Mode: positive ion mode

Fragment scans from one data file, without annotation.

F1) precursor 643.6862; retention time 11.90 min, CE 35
242.1493:2 445.7215:5 446.2234:2 547.2607:3 564.6488:3 575.9930:100 576.3270:89 576.6611:37 576.9953:11 605.9914:2 611.3877:6 632.0071:4 632.3410:4

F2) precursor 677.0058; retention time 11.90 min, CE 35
352.1598:16 599.6367:61 599.9707:56 600.3045:31 605.6402:100 605.9740:95 606.3078:55 606.6416:19 632.6593:15 632.9935:16 638.6629:19 638.9971:21 665.3291:17 665.6622:15

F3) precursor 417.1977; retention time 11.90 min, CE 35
132.1018:46 243.1338:78 244.0928:12 261.1442:56 263.2368:12 351.6504:13 371.2253:37 372.1764:29 390.1866:81 394.1953:13 400.1831:18 400.6759:16 408.1922:100 408.6930:19

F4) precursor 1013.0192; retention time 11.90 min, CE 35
691.2969:41 778.3290:25 857.4652:15 921.9862:33 922.4864:27 972.0162:35 972.5107:100 973.0099:85 973.5100:36 981.0204:15 981.5217:16 995.5040:35 996.0035:34 996.5027:17

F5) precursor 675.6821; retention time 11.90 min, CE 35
277.0853:25 295.0959:18 481.1599:30 615.8484:20 624.3589:18 648.6769:19 658.8698:46 659.3646:100 659.8645:63 660.3652:22 663.6749:23 664.0062:45 664.3389:35 664.6723:16

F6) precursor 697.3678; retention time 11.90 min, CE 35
569.2315:52 570.2354:12 583.3324:10 613.8408:15 618.8512:29 619.3525:18 627.8561:15 628.3574:11 654.3694:24 654.8705:15 663.3750:100 663.8763:72 664.3774:22 685.6951:9

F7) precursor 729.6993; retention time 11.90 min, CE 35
696.3442:21 701.6850:54 702.0194:61 702.3535:37 706.0153:47 706.3488:44 706.6822:25 711.6885:89 712.0224:100 712.3559:68 712.6891:25 717.6918:49 718.0253:62 718.3587:40

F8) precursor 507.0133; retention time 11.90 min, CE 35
482.0082:34 482.2576:58 482.5073:42 486.5109:39 486.7596:72 487.0094:57 491.0137:66 491.2643:74 491.5149:41 493.5051:33 493.7528:100 494.0028:94 494.2531:55 498.2566:39

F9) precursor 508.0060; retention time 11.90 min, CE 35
219.1324:45 341.1683:35 346.1608:33 355.1660:99 355.6663:34 372.9785:52 449.9790:96 450.2300:100 474.7460:36 481.7450:67 481.9956:77 499.0006:62 499.2500:88 499.4995:43

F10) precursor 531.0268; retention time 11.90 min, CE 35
372.2086:19 416.2614:11 449.9166:8 458.9138:12 465.7485:9 481.9213:7 487.9244:10 488.2593:8 495.2377:21 495.7390:11 504.2432:100 504.7445:51 505.2457:14 522.2929:10

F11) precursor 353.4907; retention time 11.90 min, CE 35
120.0805:7 233.1645:4 235.1074:8 266.1255:3 294.1142:3 309.1447:4 315.1482:100 315.8163:8 321.1155:5 331.2083:4 333.1358:2 336.1204:3 342.1426:20 347.8209:3

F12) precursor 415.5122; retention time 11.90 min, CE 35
315.1483:100 315.8166:9 318.8105:11 336.1207:9 342.1427:13 353.8249:16 372.8321:20 388.2301:16 392.1385:11 398.6847:23 399.1861:8 403.8384:21 409.8418:51 410.1751:21

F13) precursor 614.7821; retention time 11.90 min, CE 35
324.0797:13 445.2512:17 464.2359:53 464.7373:24 544.2398:7 550.2602:56 550.7614:27 551.2628:6 596.7676:6 597.2672:6 597.7601:11 605.7757:100 606.2761:59 606.7756:15

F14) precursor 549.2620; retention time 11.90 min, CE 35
173.1284:97 201.1233:81 269.1860:12 314.2072:33 401.2390:14 438.1297:13 482.5562:100 482.8904:83 483.2241:34 495.2368:13 504.2427:57 504.7431:41 530.5283:48 531.5317:20

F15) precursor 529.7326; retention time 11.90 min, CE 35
442.2029:12 442.7038:7 463.2135:20 463.7142:11 472.2188:100 472.7198:44 473.2209:10 499.7161:33 500.2165:18 511.7216:11 512.2171:12 520.7269:77 521.2260:40 521.7265:9

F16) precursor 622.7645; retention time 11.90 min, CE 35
463.2136:13 472.2190:100 472.7196:43 473.2206:8 558.2429:15 558.7443:8 583.7427:12 592.7482:9 604.7540:69 605.2536:39 605.7530:10 613.7592:54 614.2597:46 614.7604:12

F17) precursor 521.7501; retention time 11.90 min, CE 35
175.1185:6 235.1072:7 263.1022:4 346.1213:4 445.2511:11 464.2359:100 464.7372:43 465.2387:9 472.2185:4 503.5010:3 504.7273:6 512.7426:9 513.2391:9 513.7339:10

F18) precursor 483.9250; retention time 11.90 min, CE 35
245.1857:41 424.8912:5 430.2351:6 430.8949:36 431.2286:12 434.2226:100 434.8904:8 440.2257:26 468.9241:3 471.9172:27 472.2513:22

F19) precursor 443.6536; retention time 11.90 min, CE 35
378.1173:26 379.2009:68 379.7024:22 382.1271:25 391.1322:64 400.1488:67 413.1445:63 421.1542:17 422.1395:90 426.1980:100 429.7244:24 434.6512:19 435.1519:73 435.6504:24

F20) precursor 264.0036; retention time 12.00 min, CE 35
162.1269:4 204.9662:3 217.9978:27 218.9934:3 223.8646:7 223.9066:7 236.0085:100 237.0020:6 239.9033:3 239.9540:3 241.9008:5 241.9172:23 242.0315:4 245.2259:15

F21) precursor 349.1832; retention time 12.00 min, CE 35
175.0334:89 237.0405:22 239.0559:10 260.9910:9 303.0747:21 305.1030:27 305.1559:8 321.0230:50 321.0849:32 325.8709:19 326.9453:26 331.1527:12 339.0960:9 349.1830:100

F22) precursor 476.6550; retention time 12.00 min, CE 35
311.1893:15 324.6659:100 325.1670:32 389.1873:23 391.8608:84 392.1949:50 429.9094:34 435.2502:37 446.7007:49 447.2021:19 457.9383:36 458.2724:27 463.9476:41 469.8471:22

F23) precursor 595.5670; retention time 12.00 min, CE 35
324.6658:30 503.7878:33 535.2719:50 535.5228:58 535.7728:34 560.3297:37 563.5431:35 563.7933:39 564.0442:25 577.8076:23 578.0574:27 587.0553:23 587.2873:100 587.7886:55

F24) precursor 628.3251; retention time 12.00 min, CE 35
377.2182:56 405.2128:68 466.2402:23 490.3018:27 518.2968:56 523.2619:65 527.2590:29 527.7569:26 536.2643:98 536.7656:45 610.5921:16 610.8068:27 619.3194:100 619.8167:79

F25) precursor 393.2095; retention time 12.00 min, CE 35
175.0332:10 199.0204:11 217.0463:15 281.1716:2 302.8190:2 320.8294:3 321.0231:2 322.2526:3 349.1829:5 352.1924:4 369.9256:3 375.1421:3 375.1790:3 393.2091:100

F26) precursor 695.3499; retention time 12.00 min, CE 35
242.1497:26 277.0852:42 295.0957:37 481.1595:100 499.2873:26 526.2502:69 594.3603:42 612.3709:86 627.2977:82 673.2851:53 677.8315:60 678.3323:36 681.3926:45 686.3441:35

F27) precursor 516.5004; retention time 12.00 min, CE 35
476.5514:21 476.8852:16 490.2758:14 495.9971:30 496.2452:66 496.4952:56 496.7458:27 504.7424:31 504.9922:26 507.4946:42 507.7422:100 507.9914:97 508.2407:55 508.4901:22

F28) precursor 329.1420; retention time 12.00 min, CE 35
283.1750:4 320.1366:100 321.1395:5

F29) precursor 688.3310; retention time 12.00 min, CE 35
627.3121:19 627.6437:29 627.9769:22 660.9940:51 661.3251:100 661.6582:77 661.9918:38 662.3254:13 672.6550:13 676.3239:33 676.6542:71 676.9872:62 677.3201:34 677.6538:13

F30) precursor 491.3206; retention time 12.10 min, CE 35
175.0324:5 361.0161:5 362.9556:2 363.2722:3 380.8886:1 419.0204:1 454.1399:3 463.1449:2 467.8571:1 473.3092:54 474.3121:9 482.6508:2 483.1442:2 491.3199:100

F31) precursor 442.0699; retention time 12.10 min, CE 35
175.0336:6 279.1701:9 282.1334:6 315.1565:10 315.1797:18 383.0326:12 401.0426:37 419.0189:6 419.0531:55 424.0584:35 436.0288:10 437.0266:29 437.1128:26 442.0689:100

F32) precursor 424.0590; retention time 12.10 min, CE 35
175.0337:3 247.0934:2 249.0726:3 249.1457:3 294.9648:4 339.0725:3 383.0322:16 384.0352:2 401.0428:71 402.0471:8 419.0531:100 420.0567:11 424.0585:20

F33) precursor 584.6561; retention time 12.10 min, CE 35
247.1286:10 251.1502:17 493.2849:10 502.9497:15 534.9542:10 535.2879:10 540.9575:100 541.2917:80 541.6258:31 546.9608:13 547.2949:10 548.3104:14 552.3131:8 569.3207:8

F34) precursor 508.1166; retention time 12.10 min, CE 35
379.0222:3 467.0892:20 468.0929:3 485.1000:70 486.1035:12 503.1106:100 504.1140:16 508.1175:3

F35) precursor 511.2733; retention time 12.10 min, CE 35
247.1288:16 465.1209:9 469.7276:21 485.0542:77 485.2544:100 485.4547:72 485.6556:39 498.4694:22 498.6702:34 498.8705:20 499.0687:16 502.0718:10 502.2722:28 502.4728:9

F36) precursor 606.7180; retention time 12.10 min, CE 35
251.1502:24 566.2912:49 566.4917:63 566.6918:52 566.8923:31 571.5015:22 584.1010:67 584.3010:100 584.5016:77 584.7019:48 593.9177:62 594.1181:91 594.3187:69 594.5188:44

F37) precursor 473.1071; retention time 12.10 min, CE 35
175.0336:37 339.0721:6 343.0436:4 361.0542:15 385.1269:27 386.1305:3 403.1375:100 404.1409:12

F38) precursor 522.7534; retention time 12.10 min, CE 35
243.1338:12 245.0767:16 322.1871:27 332.1085:11 392.6847:12 445.1929:13 457.2058:100 457.7071:55 458.2086:12 463.2037:12 504.7425:16 505.2433:11 513.7477:46 514.2490:15

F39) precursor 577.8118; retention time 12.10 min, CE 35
282.1812:28 353.2181:25 385.2068:19 459.2670:21 482.2607:19 493.7666:13 512.2640:36 512.7601:35 542.2929:100 542.7942:49 555.3022:16 558.3354:40 568.8061:14 569.2999:23

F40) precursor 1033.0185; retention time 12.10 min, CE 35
818.4437:100 818.9452:86 867.9036:41 880.4522:66 915.9421:38 924.4476:57 924.9486:53 979.4895:63 979.9901:71 980.4908:39 988.4943:67 988.9958:71 989.4972:38 1015.5063:57

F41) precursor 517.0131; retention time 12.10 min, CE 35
226.0823:33 297.1193:38 412.1461:29 436.9078:29 479.2597:100 479.9281:32 499.1783:37 503.7521:97 504.0022:90 504.2525:55 504.5030:25 508.0076:81 508.2577:97 508.5078:58

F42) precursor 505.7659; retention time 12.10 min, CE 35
376.2939:2 383.2203:4 488.4821:20 493.1204:2 495.0965:35 495.2631:100 495.4309:65 495.5967:29 495.7655:38 498.2665:5

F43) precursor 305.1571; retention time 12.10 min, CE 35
175.0338:100 176.0372:5 182.1172:3 247.0123:4 261.1309:5 265.0230:4 276.8967:5 281.8745:6 282.9719:3 287.0877:5 287.1265:9 287.2369:7 305.1568:16

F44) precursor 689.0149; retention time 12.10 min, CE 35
331.2339:26 412.1462:21 481.1674:30 499.1781:35 594.2514:34 618.8382:59 619.3395:39 654.3572:94 654.8581:68 655.3596:25 677.0079:55 677.3392:100 677.6722:77 678.0056:35

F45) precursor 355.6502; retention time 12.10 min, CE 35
171.1126:42 172.0966:25 189.1232:16 241.1546:16 283.1133:38 283.1258:19 284.1191:34 292.1304:78 297.1409:24 319.1357:64 325.1508:16 333.6553:60 334.1568:15 347.1471:100

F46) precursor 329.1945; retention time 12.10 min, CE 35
184.1206:7 248.1540:4 256.1659:2 257.1592:11 265.1706:3 283.1750:17 283.2630:5 284.1789:3 311.1839:13 311.6852:5 320.1890:100 320.6904:26 321.1921:5

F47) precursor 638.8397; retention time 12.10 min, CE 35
301.1293:33 526.2699:19 526.7703:15 577.5589:13 598.3240:17 601.8137:15 606.0657:91 606.3161:100 606.5667:81 606.8173:25 610.5667:12 630.0821:17 630.3313:19 630.5827:16

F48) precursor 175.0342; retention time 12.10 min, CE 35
62.9814:100 76.0391:16 103.1227:14 118.0648:18 122.0190:45 128.1068:22 130.0392:19 130.1225:19 132.0806:68 132.9869:14 133.9257:35 143.1541:22 151.9366:43 159.1043:15

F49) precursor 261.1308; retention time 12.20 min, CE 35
169.0759:10 171.0340:6 205.0381:100 206.0414:5 223.0487:20 232.0967:7 233.1070:6 237.9082:15 237.9920:53 238.9971:6 243.1234:7 244.0050:5 244.1115:5 256.0027:17

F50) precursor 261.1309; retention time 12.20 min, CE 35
136.0755:5 156.1381:5 198.1487:5 200.1277:6 205.0380:7 219.8976:30 219.9905:10 237.9081:100 238.9103:5 239.0360:5 243.1008:10 243.2104:10 244.0274:5 255.9191:14

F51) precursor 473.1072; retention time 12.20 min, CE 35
175.0340:58 339.0724:5 342.0721:4 343.0443:6 361.0543:14 385.1273:32 386.1305:4 403.1378:100 404.1413:9 405.0210:4 449.8861:5 449.9881:11 450.9959:3 456.0027:3

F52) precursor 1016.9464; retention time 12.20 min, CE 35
292.1027:3 366.1392:6 657.2348:12 790.6228:4 918.1079:6 918.4417:9 918.7760:7 944.6760:3 944.9249:3 985.8017:64 986.1355:100 986.4688:82 986.8026:43 987.1361:17

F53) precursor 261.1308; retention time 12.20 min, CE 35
219.8976:65 237.8696:3 237.9082:100 238.9095:3 243.1008:7 243.1739:3 243.2105:10 255.9184:8

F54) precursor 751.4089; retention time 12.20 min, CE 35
526.2502:19 600.8269:15 628.3480:19 657.3438:95 657.8703:16 658.3469:29 685.8614:100 686.3626:76 686.8639:24 694.8664:30 695.3680:21 699.3666:15 717.3773:52 718.3804:17

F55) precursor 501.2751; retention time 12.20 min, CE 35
189.0870:19 201.1234:17 229.1183:12 247.1288:100 248.1324:10 284.1604:18 423.2396:11 451.9073:27 457.9109:57 458.2450:23 479.9365:12 480.2705:13 489.2678:58 489.9366:20

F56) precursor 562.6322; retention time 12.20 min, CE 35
274.1872:100 403.2296:17 474.2667:89 475.2704:19 479.7694:26 484.2455:34 484.7468:17 493.2505:37 500.2454:38 524.2894:91 524.6236:68 524.9577:25 529.3032:73 529.8047:39

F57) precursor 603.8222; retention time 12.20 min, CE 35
249.1585:100 277.1537:38 465.8924:47 471.8959:69 472.2305:45 530.2823:37 530.5317:46 530.7820:40 583.6488:43 583.9833:56 593.3037:52 594.8174:33 595.0656:51 595.3159:45

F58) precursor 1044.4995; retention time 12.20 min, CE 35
463.1792:9 534.2186:7 592.2241:11 663.2610:7 705.3083:6 723.3186:100 724.3214:14 776.3437:5 784.3614:18 794.3558:69 795.3588:11 913.4039:23 914.4069:5 1026.4882:24

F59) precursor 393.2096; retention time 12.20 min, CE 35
149.0222:3 175.0332:14 182.1166:29 195.0643:4 199.0204:8 217.0464:9 218.0412:9 349.1832:5 352.1932:5 364.1327:27 369.9253:3 369.9897:3 388.0001:4 393.2092:100

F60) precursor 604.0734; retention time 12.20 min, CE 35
249.1580:100 277.1529:39 465.8922:48 471.8958:66 472.2300:42 530.5306:48 530.7814:39 534.7841:35 583.6485:50 583.9832:43 593.3040:50 594.8158:33 595.0657:48 595.3157:49

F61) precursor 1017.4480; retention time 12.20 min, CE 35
366.1370:6 657.2314:11 831.3810:7 918.1072:11 918.4393:12 918.7785:7 944.6731:9 944.9244:8 945.1734:7 985.7994:69 986.1339:100 986.4674:71 986.8010:36 987.1328:12

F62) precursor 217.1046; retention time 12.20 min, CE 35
126.0910:33 155.0700:22 171.1490:67 176.1277:13 176.9717:94 188.0660:16 194.0598:100 194.9823:17 198.1123:77 199.1150:12 199.9876:17 200.1279:54 204.0555:46 208.0141:16

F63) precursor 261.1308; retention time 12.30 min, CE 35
128.0707:10 169.0757:9 205.0381:13 219.8975:13 231.1378:12 233.1644:8 237.9081:51 237.9920:100 238.9950:8 243.1007:16 243.1225:11 243.2107:12 244.0052:9 256.0025:35

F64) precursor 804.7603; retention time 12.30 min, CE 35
664.3411:35 691.3943:45 691.8963:33 698.3342:29 698.8364:27 706.7076:29 707.0384:64 707.3332:100 707.8418:79 708.3418:29 712.7105:40 713.0444:45 774.4497:74 775.4515:29

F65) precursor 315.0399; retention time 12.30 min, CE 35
187.1109:12 202.0279:31 227.0233:30 245.0340:12 248.0335:14 274.0131:29 283.1747:26 287.8860:11 292.0236:100 292.9121:21 292.9404:26 297.1244:11 305.0703:11 310.9512:31

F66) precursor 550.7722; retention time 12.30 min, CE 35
465.7189:100 466.2200:45 466.7213:9

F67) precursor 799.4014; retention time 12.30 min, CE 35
358.1969:81 359.2002:12 453.1978:7 556.3088:6 584.2922:100 585.2954:23 655.3770:74 656.3800:20 713.3352:20 714.3383:5 733.8536:22 734.3545:11 784.4191:24 785.4231:6

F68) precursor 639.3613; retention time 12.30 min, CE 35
257.1386:32 285.1335:100 414.1915:71 432.2021:31 524.2792:18 570.8310:80 571.3323:46 579.2706:59 580.2738:16 580.8213:26 589.8264:21 621.8419:17 630.3552:56 630.8562:36

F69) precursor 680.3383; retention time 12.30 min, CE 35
598.9816:18 615.3071:19 636.6393:86 636.9737:78 637.3083:42 642.6426:19 653.0012:18 653.3352:18 659.0048:99 659.3391:100 659.6730:49 660.0077:18 668.3312:17 668.6640:18

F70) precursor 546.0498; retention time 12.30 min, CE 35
247.1288:33 491.2717:15 509.0197:70 509.2699:76 509.5207:43 509.7711:18 513.2757:93 513.5262:100 513.7768:62 514.0271:25 534.7951:17 537.2908:50 537.5411:58 537.7914:31

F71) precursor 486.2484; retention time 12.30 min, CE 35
320.1492:12 341.1692:41 341.6704:12 346.1613:29 355.1664:100 355.6679:26 383.6779:15 385.2442:13 411.8886:10 412.2226:10 429.8988:16 435.9022:63 436.2358:32 459.2468:16

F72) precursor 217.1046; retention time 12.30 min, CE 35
126.0913:27 155.0704:23 170.1175:13 173.0808:11 176.9717:98 189.1021:16 190.0861:16 194.9825:100 198.1125:77 199.1151:12 200.0707:12 200.0915:13 200.1280:47 208.0140:22

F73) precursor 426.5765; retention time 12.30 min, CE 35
129.1019:10 226.1547:30 257.1394:22 267.1488:15 285.1343:52 286.1376:8 295.1437:17 350.2287:100 350.7303:37 387.2709:8 393.8877:82 394.2224:25 414.1920:44 415.1953:11

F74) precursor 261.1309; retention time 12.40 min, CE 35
106.0642:12 169.0756:44 170.0831:13 171.0335:14 217.1044:16 219.8975:35 237.9081:100 237.9921:62 243.0797:14 243.1009:58 243.1223:23 243.2106:13 244.1117:27 256.0024:15

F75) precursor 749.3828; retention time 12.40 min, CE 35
418.1929:51 461.2392:57 486.2348:17 489.2301:100 518.2608:25 543.2562:19 547.2873:21 557.2716:25 575.2823:53 604.3089:21 614.2930:49 632.3036:70 713.3611:18 731.3725:80

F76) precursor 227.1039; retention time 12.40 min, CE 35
161.0646:7 183.0777:16 205.0908:100

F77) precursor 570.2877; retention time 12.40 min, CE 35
173.1284:36 201.1232:35 262.1032:28 272.1604:30 383.1923:30 401.2029:65 470.2296:67 470.7312:26 486.2919:21 496.2759:48 514.2865:100 515.2896:23 561.2829:60 561.7822:27

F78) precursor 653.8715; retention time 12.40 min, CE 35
229.1545:100 251.1501:63 316.1866:27 380.1926:50 493.2764:20 539.7977:22 588.3238:29 588.8252:19 597.3293:68 597.8307:37 621.3347:22 636.3533:53 636.8541:38 644.8659:37

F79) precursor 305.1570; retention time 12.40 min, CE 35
120.0804:6 132.0804:16 159.0914:12 175.0338:100 175.0863:59 238.0949:10 261.1392:16 264.0162:10 276.1494:7 281.8748:7 287.2366:8 288.1487:17 289.1333:16 305.1568:14

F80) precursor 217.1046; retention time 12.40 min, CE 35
80.9478:14 84.0807:11 126.0913:41 155.0702:20 171.1491:22 173.0805:13 176.9718:54 194.9824:12 198.1123:100 199.0963:7 199.1157:14 200.0915:8 200.1280:61 208.0140:16

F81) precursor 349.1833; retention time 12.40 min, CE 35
120.0808:15 135.0028:8 157.0971:33 166.0862:24 175.0341:100 178.0862:8 185.0920:51 263.1389:36 321.0232:57 325.8717:8 326.9452:14 331.1533:6 332.1598:11 349.1828:46

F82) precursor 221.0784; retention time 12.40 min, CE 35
88.0389:17 90.9762:38 133.0855:35 165.0543:26 175.0864:100 194.0022:14 194.0963:28 196.0755:38 198.0005:45 198.9278:21 198.9685:25 202.8950:16 203.1064:21 206.0838:22

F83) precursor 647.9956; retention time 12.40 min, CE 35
352.1606:15 570.6260:49 570.9600:41 571.2936:21 576.6295:100 576.9637:85 577.2974:44 577.6315:15 603.6486:13 603.9835:12 609.6524:25 609.9865:20 636.3185:17 636.6514:13

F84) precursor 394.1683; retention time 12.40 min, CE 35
233.1644:3 316.1233:8 327.0972:2 345.1349:100 385.1627:3

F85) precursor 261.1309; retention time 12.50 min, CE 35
146.0448:74 200.1646:12 214.1438:26 214.1801:8 219.8976:26 219.9904:10 237.9082:100 243.0765:10 243.1014:18 243.1234:25 243.1373:8 243.2106:32 244.1438:17 255.9191:11

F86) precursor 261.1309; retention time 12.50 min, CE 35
217.1042:5 219.8979:3 219.9658:4 234.0137:3 237.9081:100 237.9919:41 238.9102:3 238.9968:3 243.1006:15 255.9187:95 256.0025:42 256.9214:4 257.0059:4 261.1310:2

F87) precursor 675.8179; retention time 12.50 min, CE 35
388.2300:8 410.1304:6 428.1409:12 445.2514:49 446.1515:14 446.2539:8 574.2943:50 575.2101:14 575.2955:11 593.2199:15 603.7915:6 645.3314:100 646.3338:25 666.8126:8

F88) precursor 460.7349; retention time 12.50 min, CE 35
254.1608:9 263.1387:100 264.1422:12 350.1706:21 351.1738:3 369.1898:11 369.6913:4 378.1951:27 378.6966:10 415.2534:8 437.7319:2 451.7293:23 452.2308:11

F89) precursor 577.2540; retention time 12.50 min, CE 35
187.0713:18 205.0817:12 302.1345:22 377.1664:100 378.1697:16 476.2347:21 484.2398:21 502.2503:53 530.7320:14 539.7375:52 540.2389:33 559.2134:16 560.1974:31 568.2466:10

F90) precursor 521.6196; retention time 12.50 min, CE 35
245.1856:24 264.2691:10 265.2717:12 434.2215:9 440.2278:9 468.9241:18 471.9174:84 472.2515:56 477.9202:24 478.2552:17 503.5017:100 504.5078:18 509.6125:22 509.9467:17

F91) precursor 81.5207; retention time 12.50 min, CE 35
56.9648:20 70.0126:19 79.0179:100
